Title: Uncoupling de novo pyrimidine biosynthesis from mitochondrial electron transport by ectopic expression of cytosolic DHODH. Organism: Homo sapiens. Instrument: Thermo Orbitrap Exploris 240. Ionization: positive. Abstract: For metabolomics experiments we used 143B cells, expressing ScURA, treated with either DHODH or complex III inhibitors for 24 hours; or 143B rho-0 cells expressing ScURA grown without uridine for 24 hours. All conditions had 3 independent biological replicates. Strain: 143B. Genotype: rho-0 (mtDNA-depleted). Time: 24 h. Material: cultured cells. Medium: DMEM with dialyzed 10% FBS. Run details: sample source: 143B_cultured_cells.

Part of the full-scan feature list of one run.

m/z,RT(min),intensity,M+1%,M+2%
182.118,17.79,9.4e4,-,-
128.954,17.81,5.1e5,-,-
462.845,17.81,1.3e5,-,-
254.248,17.81,9.3e4,-,-
272.258,17.82,3.0e5,18,-
298.913,17.86,5.9e4,-,-
371.316,17.87,1.2e5,20,-
234.918,17.89,7.7e5,-,-
146.165,17.89,6.4e5,8,-
274.910,17.89,6.0e5,-,-
264.899,17.89,3.9e5,-,-
168.946,17.89,3.4e5,-,-
340.883,17.89,3.2e5,-,-
286.881,17.89,1.8e5,-,-
380.875,17.89,1.5e5,-,-
231.186,17.89,1.2e5,-,-
250.892,17.89,1.2e5,-,-
220.170,17.89,8.6e4,-,-
326.874,17.89,8.2e4,-,-
348.882,17.89,5.9e4,-,-
247.181,17.90,8.7e4,-,-
391.285,17.90,8.6e4,33,-
220.935,17.93,1.0e6,-,-
431.385,17.97,7.0e4,-,-
454.005,17.97,5.5e4,-,-
419.316,17.98,1.2e5,27,-
663.454,18.01,1.1e5,45,-
464.374,18.01,6.2e4,-,-
111.092,18.03,1.9e5,-,-
280.873,18.03,6.6e4,-,-
383.400,18.04,1.3e5,-,-
338.342,18.06,5.6e5,24,-
681.484,18.06,8.5e4,-,-
432.023,18.06,7.7e4,-,-
310.192,18.08,1.6e5,-,-
112.087,18.08,7.0e4,-,-
194.085,18.12,8.0e5,-,-
340.894,18.14,8.4e4,-,-
162.929,18.14,6.8e4,-,-
680.481,18.16,1.8e5,-,-
708.512,18.16,1.3e5,51,-
274.274,18.17,8.7e4,-,-
195.186,18.20,5.6e4,-,-
362.876,18.23,6.5e4,-,-
220.935,18.28,7.7e5,-,-
194.085,18.36,6.8e5,-,-
268.893,18.38,5.5e4,-,-
194.085,18.41,6.2e5,-,-
171.113,18.44,1.1e6,-,-
74.096,18.46,8.0e5,-,-
202.922,18.46,9.1e4,-,-
115.123,18.51,4.1e5,-,-
186.944,18.54,6.3e4,-,-
113.107,18.55,3.1e5,7,-
194.085,18.59,5.2e5,-,-
74.096,18.63,6.6e5,-,-
226.905,18.76,6.6e4,-,-
171.113,18.79,9.5e5,-,-
186.912,18.84,8.9e4,-,-
115.123,18.87,4.3e5,-,-
171.113,18.92,8.7e5,-,-
128.954,18.92,6.0e5,-,-
316.304,18.94,7.9e4,-,-
315.301,18.99,4.4e5,-,-
98.071,19.00,1.1e5,-,-
85.076,19.04,2.5e5,-,-
103.087,19.04,1.5e5,-,-
115.123,19.07,4.1e5,-,-
171.149,19.12,5.1e5,-,-
194.085,19.13,4.8e5,-,-
194.085,19.21,4.3e5,-,-
171.113,19.29,7.8e5,-,-
194.085,19.31,4.1e5,-,-
171.149,19.33,5.1e5,-,-
128.954,19.34,5.5e5,-,-
143.154,19.39,1.4e5,-,-
171.149,19.42,5.2e5,-,-
171.149,19.57,5.0e5,-,-
226.925,19.63,2.4e5,-,-
85.076,19.73,7.8e5,-,-
171.113,19.73,6.8e5,-,-
103.087,19.73,3.3e5,-,-
98.071,19.73,2.1e5,-,-
101.071,19.73,9.3e4,-,-
230.248,19.75,7.7e4,-,-
171.149,19.76,5.0e5,-,-
184.181,19.78,1.7e5,-,-
194.085,19.96,3.9e5,-,-
85.076,19.98,6.3e5,-,-
103.087,19.98,2.5e5,-,-
98.071,19.98,2.2e5,-,-
212.212,20.04,1.6e5,-,-
85.076,20.09,4.0e5,-,-
103.087,20.09,1.5e5,-,-
171.113,20.11,7.2e5,-,-
171.149,20.11,5.1e5,-,-
98.071,20.12,1.8e5,-,-
171.113,20.19,7.4e5,-,-
128.954,20.33,4.8e5,-,-
194.085,20.33,3.3e5,-,-
239.139,20.46,8.7e5,-,-
194.085,20.46,3.4e5,-,-
194.085,20.58,3.6e5,-,-
171.113,20.59,8.5e5,-,-
128.954,20.69,4.4e5,-,-
194.085,20.71,3.4e5,-,-
171.113,20.75,8.8e5,-,-
194.085,20.79,3.7e5,-,-
128.954,20.85,4.7e5,-,-
171.113,20.93,9.4e5,-,-
85.076,20.93,2.7e5,-,-
103.087,20.93,1.1e5,-,-
98.071,20.93,8.1e4,-,-
194.085,20.97,3.7e5,-,-
128.954,20.98,4.3e5,-,-
171.113,21.06,9.6e5,-,-
128.954,21.06,4.5e5,-,-
85.076,21.08,4.4e5,-,-
103.087,21.08,1.8e5,-,-
98.071,21.08,1.1e5,-,-
194.085,21.13,4.0e5,-,-
85.076,21.14,3.2e5,-,-
103.087,21.14,1.4e5,-,-
85.076,21.26,3.6e5,-,-
103.087,21.26,1.3e5,-,-
98.071,21.26,1.1e5,-,-
171.113,21.29,1.0e6,-,-
128.954,21.29,4.3e5,-,-
171.113,21.34,1.0e6,-,-
85.076,21.40,6.4e5,-,-
103.087,21.40,2.9e5,-,-
98.071,21.40,2.4e5,-,-
101.071,21.40,7.5e4,-,-
194.085,21.45,3.7e5,-,-
171.113,21.50,1.1e6,-,-
171.149,21.50,4.9e5,-,-
85.076,21.55,5.8e5,-,-
103.087,21.55,2.0e5,-,-
98.071,21.55,1.9e5,-,-
171.113,21.63,1.1e6,-,-
194.085,21.65,3.9e5,-,-
130.159,21.68,1.9e5,-,-
194.085,21.81,4.1e5,-,-
171.113,21.97,1.1e6,-,-
103.087,21.97,1.8e5,-,-
98.071,21.97,1.1e5,-,-
194.085,22.00,4.0e5,-,-
85.076,22.08,4.6e5,-,-
103.087,22.08,1.8e5,-,-
98.071,22.08,9.4e4,-,-
194.085,22.16,4.2e5,-,-
83.060,22.42,6.1e4,-,-
128.954,22.47,3.4e5,-,-
194.085,22.50,4.3e5,-,-
171.149,22.63,4.8e5,-,-
104.071,22.65,1.1e6,-,-
190.107,22.68,3.7e5,-,-
239.139,22.70,8.7e5,-,-
85.076,22.79,3.5e5,-,-
103.087,22.79,1.7e5,-,-
98.071,22.79,1.5e5,-,-
124.087,22.79,5.9e4,-,-
194.085,22.81,4.5e5,-,-
104.071,22.84,1.1e6,-,-
85.076,22.92,3.2e5,-,-
103.087,22.92,1.4e5,-,-
190.107,22.95,3.9e5,-,-
